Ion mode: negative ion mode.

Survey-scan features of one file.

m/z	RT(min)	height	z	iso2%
153.882	9.86	6.1e0	-	-
159.868	9.87	1.1e1	-	-
144.921	9.87	1.1e1	-	-
126.931	9.87	7.1e0	-	-
137.900	9.87	2.0e0	-	-
421.239	9.88	4.1e0	-	-
486.288	9.88	3.0e0	-	-
138.019	9.89	3.0e0	-	-
162.845	9.89	2.4e1	-	-
263.869	9.89	6.1e0	-	-
714.603	9.89	5.1e0	-	-
172.835	9.90	8.6e0	-	-
206.832	9.90	5.1e0	-	-
242.876	9.90	2.0e0	-	-
125.927	9.91	1.6e1	-	-
262.862	9.92	9.1e0	-	-
170.842	9.93	1.7e1	-	-
141.879	9.93	8.1e0	-	-
531.293	9.94	4.8e0	-	-
1154.230	9.94	2.0e0	-	-
200.855	9.94	1.0e1	-	-
162.985	9.94	9.8e0	-	-
164.842	9.94	9.1e0	-	-
378.799	9.94	5.1e0	-	-
151.880	9.94	5.1e0	-	-
405.276	9.95	2.1e1	-	-
157.857	9.95	4.1e0	-	-
136.895	9.96	1.4e1	-	-
199.862	9.96	8.7e0	-	-
129.877	9.97	6.1e0	-	-
173.871	9.98	9.1e0	-	-
209.844	9.98	5.1e0	-	-
142.936	9.98	3.0e0	-	-
127.945	9.98	3.0e0	-	-
122.901	9.99	7.7e0	-	-
118.932	9.99	7.1e0	-	-
143.868	9.99	7.1e0	-	-
152.905	10.00	4.1e0	-	-
124.888	10.00	3.0e0	-	-
118.992	10.00	8.1e0	-	-
134.899	10.01	2.1e1	-	-
146.940	10.01	1.5e1	-	-
545.115	10.01	2.0e0	-	-
195.816	10.02	1.8e1	-	-
183.014	10.02	8.1e0	-	-
113.933	10.02	5.1e0	-	-
127.913	10.02	4.1e0	-	-
103.925	10.04	1.6e1	-	-
151.876	10.04	9.1e0	-	-
184.873	10.04	5.1e0	-	-
235.932	10.04	3.0e0	-	-
312.731	10.04	2.0e0	-	-
160.843	10.05	2.2e1	-	-
141.875	10.05	1.1e1	-	-
207.845	10.05	7.9e0	-	-
157.868	10.05	5.3e0	-	-
197.810	10.06	2.3e1	-	-
405.280	10.06	2.1e1	-	-
100.931	10.06	2.0e1	-	-
206.976	10.06	1.4e1	-	-
112.990	10.06	8.8e0	-	-
325.203	10.06	5.1e0	-	-
102.949	10.08	2.4e1	-	-
170.837	10.08	1.9e1	-	-
155.878	10.08	6.9e0	-	-
117.925	10.09	2.4e1	-	-
125.927	10.09	1.6e1	-	-
129.942	10.09	3.0e0	-	-
168.841	10.10	9.1e0	-	-
309.198	10.10	5.1e0	-	-
122.900	10.10	5.1e0	-	-
215.876	10.10	4.6e0	-	-
103.922	10.11	1.4e1	-	-
174.871	10.11	1.1e1	-	-
208.825	10.11	6.1e0	-	-
405.277	10.12	1.6e1	-	-
122.897	10.12	8.0e0	-	-
101.946	10.12	6.1e0	-	-
160.908	10.13	5.1e0	-	-
262.857	10.14	7.1e0	-	-
210.948	10.14	5.1e0	-	-
143.987	10.14	4.1e0	-	-
783.569	10.14	3.0e0	-	-
118.935	10.15	8.8e0	-	-
190.929	10.15	6.1e0	-	-
137.010	10.16	3.5e1	-	-
102.951	10.16	2.5e1	-	-
127.869	10.16	2.4e1	-	-
159.871	10.16	1.1e1	-	-
178.835	10.16	7.1e0	-	-
157.858	10.16	6.1e0	-	-
205.841	10.18	9.3e0	-	-
145.928	10.19	1.1e1	-	-
173.876	10.20	1.3e1	-	-
128.929	10.20	3.0e0	-	-
162.846	10.21	2.2e1	-	-
207.832	10.21	8.1e0	-	-
206.831	10.21	5.1e0	-	-
100.933	10.22	3.3e1	-	-
485.297	10.22	6.1e0	-	-
